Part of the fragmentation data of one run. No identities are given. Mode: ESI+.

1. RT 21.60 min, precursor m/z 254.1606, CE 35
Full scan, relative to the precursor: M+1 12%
194.086:23 195.063:100 196.077:72 237.137:16 238.204:50

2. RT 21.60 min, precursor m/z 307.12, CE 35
122.084:4 144.027:13 163.980:100

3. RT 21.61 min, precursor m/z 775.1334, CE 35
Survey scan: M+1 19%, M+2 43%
710.662:51 738.933:100 754.958:58

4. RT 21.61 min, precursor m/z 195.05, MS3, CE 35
98.009:8 125.015:16 166.345:13 167.142:100

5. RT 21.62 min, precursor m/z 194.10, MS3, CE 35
96.984:7 125.087:4 166.026:100 177.200:6

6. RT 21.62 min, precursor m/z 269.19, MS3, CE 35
212.090:46 213.169:100

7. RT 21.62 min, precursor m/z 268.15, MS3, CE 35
183.884:4 212.140:100 252.095:13

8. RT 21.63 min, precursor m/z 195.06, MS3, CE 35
98.055:14 125.072:6 167.061:100

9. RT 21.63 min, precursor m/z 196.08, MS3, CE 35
99.069:5 125.957:8 168.084:100

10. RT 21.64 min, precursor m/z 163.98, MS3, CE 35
122.021:100

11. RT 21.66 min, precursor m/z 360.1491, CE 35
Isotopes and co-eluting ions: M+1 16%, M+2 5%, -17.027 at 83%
306.983:10 324.816:14 343.058:100

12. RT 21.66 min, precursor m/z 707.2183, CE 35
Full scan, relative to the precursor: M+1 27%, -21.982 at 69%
365.232:100

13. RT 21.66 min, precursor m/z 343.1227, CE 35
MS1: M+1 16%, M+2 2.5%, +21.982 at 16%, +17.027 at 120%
162.945:13 325.040:100

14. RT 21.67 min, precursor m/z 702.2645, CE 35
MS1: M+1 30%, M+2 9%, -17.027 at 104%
519.430:33 664.061:100

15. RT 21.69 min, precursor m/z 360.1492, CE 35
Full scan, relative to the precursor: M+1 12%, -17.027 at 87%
324.853:16 342.895:100

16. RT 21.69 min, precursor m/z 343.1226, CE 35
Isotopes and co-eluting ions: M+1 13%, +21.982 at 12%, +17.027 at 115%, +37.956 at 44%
145.088:4 261.106:5 288.796:8 306.868:6 324.385:16 325.060:100

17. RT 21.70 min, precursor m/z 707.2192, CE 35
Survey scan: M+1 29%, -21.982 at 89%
365.249:100

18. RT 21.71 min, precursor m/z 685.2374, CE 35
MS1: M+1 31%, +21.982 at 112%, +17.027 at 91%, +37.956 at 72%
343.239:100 504.986:30 667.051:69

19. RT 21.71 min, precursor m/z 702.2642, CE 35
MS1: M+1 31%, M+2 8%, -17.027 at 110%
587.274:31 679.419:27 681.139:100

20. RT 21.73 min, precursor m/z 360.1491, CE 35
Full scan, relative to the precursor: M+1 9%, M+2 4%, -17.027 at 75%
181.080:9 315.127:15 343.159:100

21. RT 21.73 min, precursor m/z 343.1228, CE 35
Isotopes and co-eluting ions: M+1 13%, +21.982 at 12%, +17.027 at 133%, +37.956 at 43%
162.882:9 181.008:5 306.250:10 324.886:100 326.210:6 328.129:4

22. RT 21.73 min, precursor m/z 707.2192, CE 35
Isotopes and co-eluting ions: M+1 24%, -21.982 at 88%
347.161:5 365.253:100

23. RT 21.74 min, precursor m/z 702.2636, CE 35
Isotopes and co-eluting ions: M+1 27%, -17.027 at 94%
383.529:100 684.193:26

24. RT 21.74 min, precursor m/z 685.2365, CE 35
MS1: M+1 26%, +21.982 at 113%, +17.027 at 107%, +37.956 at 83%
324.931:9 342.930:17 479.175:100 598.576:31 666.715:60

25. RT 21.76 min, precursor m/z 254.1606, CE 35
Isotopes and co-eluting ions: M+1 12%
194.106:38 195.094:100 196.164:50 237.124:27 238.140:29

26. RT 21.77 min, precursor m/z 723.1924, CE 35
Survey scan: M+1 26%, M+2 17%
381.436:78 714.624:100

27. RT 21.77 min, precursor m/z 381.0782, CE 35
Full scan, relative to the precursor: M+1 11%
243.016:17 248.051:5 264.786:19 308.132:33 321.294:50 333.131:23 340.412:22 348.836:20 360.255:23 363.125:100 363.955:31

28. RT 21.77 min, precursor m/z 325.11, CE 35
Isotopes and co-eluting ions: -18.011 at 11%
212.062:4 268.173:50 269.187:100 288.786:9

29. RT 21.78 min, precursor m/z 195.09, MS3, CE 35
97.995:7 125.052:12 167.156:100

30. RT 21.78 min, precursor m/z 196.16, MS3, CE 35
97.953:5 125.070:10 126.126:9 167.250:13 168.108:100

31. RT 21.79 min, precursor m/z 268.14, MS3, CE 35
212.062:100 252.196:6

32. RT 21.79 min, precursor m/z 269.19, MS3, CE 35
212.137:18 213.133:100 253.140:7

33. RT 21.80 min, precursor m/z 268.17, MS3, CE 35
183.140:5 212.191:100

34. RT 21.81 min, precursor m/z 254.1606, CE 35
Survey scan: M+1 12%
194.090:38 195.087:100 196.141:76 221.231:5 237.134:26 238.223:40

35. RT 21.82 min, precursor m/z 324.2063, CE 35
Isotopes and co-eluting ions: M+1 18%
268.175:100

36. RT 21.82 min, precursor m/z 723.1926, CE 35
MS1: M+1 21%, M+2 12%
381.223:100 530.952:24

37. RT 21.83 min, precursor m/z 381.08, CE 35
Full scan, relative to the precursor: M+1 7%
129.122:16 194.043:20 339.878:13 345.302:34 357.155:100

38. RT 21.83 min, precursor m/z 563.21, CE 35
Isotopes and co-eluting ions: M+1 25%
174.984:13 221.092:100 364.680:16 465.152:4

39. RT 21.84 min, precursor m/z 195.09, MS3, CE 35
98.007:9 125.050:11 166.378:10 167.080:100

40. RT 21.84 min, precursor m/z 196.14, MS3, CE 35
98.030:5 99.027:8 125.302:8 126.119:7 167.295:16 168.083:100

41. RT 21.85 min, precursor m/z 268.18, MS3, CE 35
212.079:100 252.221:8

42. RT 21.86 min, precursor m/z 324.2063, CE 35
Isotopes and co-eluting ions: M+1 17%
268.131:100

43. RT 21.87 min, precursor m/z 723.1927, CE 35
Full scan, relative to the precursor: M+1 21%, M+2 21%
250.952:31 380.828:50 504.413:46 531.164:11 554.453:31 608.711:17 632.676:100 671.197:11 677.127:54

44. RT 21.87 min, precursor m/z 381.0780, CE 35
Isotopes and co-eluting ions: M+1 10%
209.068:23 313.441:11 363.164:64 369.430:100

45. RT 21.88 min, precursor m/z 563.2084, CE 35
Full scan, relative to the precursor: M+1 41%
203.039:100 221.186:94 448.216:25 561.057:13

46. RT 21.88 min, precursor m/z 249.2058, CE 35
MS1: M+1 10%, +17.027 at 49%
116.849:7 147.023:5 161.154:6 173.105:100 174.970:10 193.052:6 231.118:25

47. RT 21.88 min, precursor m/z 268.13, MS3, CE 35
212.078:100 252.201:5

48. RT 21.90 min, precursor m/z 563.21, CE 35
221.083:100 463.718:16 534.951:7 560.308:11

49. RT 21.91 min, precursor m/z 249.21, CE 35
100.899:6 114.908:42 116.918:14 172.876:100 175.017:7 193.142:10 203.105:10 230.985:21 242.877:6

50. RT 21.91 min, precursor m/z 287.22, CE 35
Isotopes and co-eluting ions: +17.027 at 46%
191.067:41 222.976:15 255.255:96 263.998:100

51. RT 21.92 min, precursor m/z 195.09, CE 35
97.972:4 125.055:8 137.976:100 150.962:4 153.945:5 167.133:53 176.930:12

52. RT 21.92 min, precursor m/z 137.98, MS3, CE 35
69.117:28 82.959:22 109.966:100 111.070:49

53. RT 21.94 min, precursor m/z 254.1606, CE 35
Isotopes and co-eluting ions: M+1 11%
194.156:78 195.091:100 212.155:5 237.153:53

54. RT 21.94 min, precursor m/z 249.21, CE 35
114.844:24 173.015:100 174.995:11 230.985:12

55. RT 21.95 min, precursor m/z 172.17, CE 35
135.947:28 150.994:54 154.028:100 155.036:53

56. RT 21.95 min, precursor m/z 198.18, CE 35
78.949:15 82.959:62 84.878:30 86.016:22 93.113:16 94.965:28 95.914:24 96.955:100 107.051:39 113.986:45 125.005:35 157.040:54 163.093:95 179.887:62

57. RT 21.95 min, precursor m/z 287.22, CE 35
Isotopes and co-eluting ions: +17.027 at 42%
110.846:9 154.950:8 174.818:15 198.921:10 221.068:16 222.886:10 224.837:34 227.101:17 245.838:12 247.184:12 255.086:54 264.251:23 268.938:61 278.195:100

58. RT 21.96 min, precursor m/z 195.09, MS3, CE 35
97.989:8 124.989:15 167.038:100

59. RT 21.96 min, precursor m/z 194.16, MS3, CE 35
97.098:6 124.940:5 166.088:100 167.120:8

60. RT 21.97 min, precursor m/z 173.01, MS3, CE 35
116.712:100

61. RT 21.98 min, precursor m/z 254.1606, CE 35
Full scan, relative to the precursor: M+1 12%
194.096:63 195.064:100 212.159:5 220.214:5 237.113:48

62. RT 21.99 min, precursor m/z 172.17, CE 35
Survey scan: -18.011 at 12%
111.854:12 112.889:33 129.002:17 130.924:100 141.895:7 150.904:15 153.146:7 154.066:46 159.929:28

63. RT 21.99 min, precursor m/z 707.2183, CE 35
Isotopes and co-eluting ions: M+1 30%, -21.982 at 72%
306.086:14 365.142:100 366.289:73

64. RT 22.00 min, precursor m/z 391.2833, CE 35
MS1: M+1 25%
149.100:100 167.007:76 167.871:55 219.852:10 278.111:10 279.041:12 279.931:21 332.055:13 333.136:38 350.283:10 364.255:25

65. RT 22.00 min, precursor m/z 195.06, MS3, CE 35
97.999:8 125.079:15 166.244:9 167.064:100

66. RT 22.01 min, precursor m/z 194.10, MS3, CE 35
96.976:12 124.933:5 166.121:100

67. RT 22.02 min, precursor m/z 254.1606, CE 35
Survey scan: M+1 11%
194.158:66 195.095:100 212.156:5 220.129:5 237.112:52

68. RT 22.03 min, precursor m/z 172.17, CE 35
73.936:4 116.013:5 126.071:11 130.855:100 153.957:52

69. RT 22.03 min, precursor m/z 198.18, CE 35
68.954:23 80.980:27 82.901:100 94.947:47 96.958:63 99.915:33 106.935:23 114.047:16 121.061:47 135.089:15 156.914:26 163.075:37 179.986:61 181.066:23

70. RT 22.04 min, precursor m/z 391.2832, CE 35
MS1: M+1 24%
149.089:100 149.927:38 279.153:22 347.947:39 364.438:9 374.908:25 377.029:10

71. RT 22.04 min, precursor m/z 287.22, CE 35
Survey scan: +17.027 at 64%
175.157:8 182.080:11 182.992:12 191.083:10 199.185:32 202.780:8 217.245:20 241.045:16 255.087:12 257.063:16 258.937:29 268.941:100 273.113:8 278.069:92

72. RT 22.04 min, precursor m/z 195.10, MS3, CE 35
97.940:8 124.923:15 167.022:100

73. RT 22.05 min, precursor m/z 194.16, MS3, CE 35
97.018:6 166.117:100 167.106:10

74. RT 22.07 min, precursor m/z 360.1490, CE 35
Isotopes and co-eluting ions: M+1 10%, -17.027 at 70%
181.071:8 245.268:18 337.681:16 341.810:26 342.944:100

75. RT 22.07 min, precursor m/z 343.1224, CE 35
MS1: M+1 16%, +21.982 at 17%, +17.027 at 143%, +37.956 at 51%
163.121:5 178.078:4 180.871:12 301.898:6 324.868:100 334.192:11

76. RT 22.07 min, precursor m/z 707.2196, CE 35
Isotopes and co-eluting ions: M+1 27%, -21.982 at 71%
365.112:100 517.121:10

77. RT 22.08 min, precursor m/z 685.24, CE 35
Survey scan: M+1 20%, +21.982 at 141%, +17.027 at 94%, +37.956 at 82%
326.343:15 342.895:10 429.083:29 430.104:100 667.058:27

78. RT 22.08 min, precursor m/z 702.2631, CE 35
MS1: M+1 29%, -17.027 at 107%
545.546:100 683.860:25

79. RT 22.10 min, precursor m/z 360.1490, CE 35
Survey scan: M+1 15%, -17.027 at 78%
246.013:5 343.009:100

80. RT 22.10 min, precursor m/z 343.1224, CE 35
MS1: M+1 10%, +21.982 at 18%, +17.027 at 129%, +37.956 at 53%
180.904:4 259.079:5 270.942:5 324.832:100 325.907:5

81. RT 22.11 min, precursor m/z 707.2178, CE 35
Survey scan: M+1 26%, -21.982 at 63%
365.100:100 478.252:5

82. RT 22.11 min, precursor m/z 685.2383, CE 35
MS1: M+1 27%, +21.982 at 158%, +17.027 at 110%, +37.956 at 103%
342.036:39 353.912:20 542.877:77 588.530:30 595.106:22 605.712:100 624.896:14

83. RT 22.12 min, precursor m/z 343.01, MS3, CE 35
325.226:100

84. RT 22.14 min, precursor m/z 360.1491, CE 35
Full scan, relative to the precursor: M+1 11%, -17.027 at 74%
196.145:4 325.077:5 335.908:4 342.258:7 342.975:100

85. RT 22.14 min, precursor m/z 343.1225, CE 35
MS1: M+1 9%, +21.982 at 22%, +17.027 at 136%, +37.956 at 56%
270.923:7 289.293:14 307.042:19 324.819:100

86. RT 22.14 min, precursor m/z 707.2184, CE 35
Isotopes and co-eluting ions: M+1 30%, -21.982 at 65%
365.244:100

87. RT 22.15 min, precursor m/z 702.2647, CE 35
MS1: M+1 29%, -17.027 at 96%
665.795:100

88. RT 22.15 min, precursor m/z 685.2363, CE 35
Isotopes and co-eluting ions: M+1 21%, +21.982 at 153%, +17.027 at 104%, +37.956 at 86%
343.157:100 428.979:25 555.848:37 557.413:20 639.022:27 649.120:89

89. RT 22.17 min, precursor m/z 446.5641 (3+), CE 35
244.820:14 361.400:12 368.063:7 376.552:13 412.086:32 417.054:11 425.937:55 488.305:100 489.372:24 535.561:15 544.389:9 587.497:18 601.079:22 850.347:8

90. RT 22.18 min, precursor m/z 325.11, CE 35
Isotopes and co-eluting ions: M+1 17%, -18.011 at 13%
268.271:44 269.142:100 288.769:14

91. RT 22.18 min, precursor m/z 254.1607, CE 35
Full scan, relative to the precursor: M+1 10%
194.117:28 195.112:100 196.144:72 213.115:5 237.091:21 238.171:50

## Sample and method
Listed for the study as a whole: food metagenome, blank sample
Mass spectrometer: LTQ-FT (Thermo Fisher Scientific)
Sample: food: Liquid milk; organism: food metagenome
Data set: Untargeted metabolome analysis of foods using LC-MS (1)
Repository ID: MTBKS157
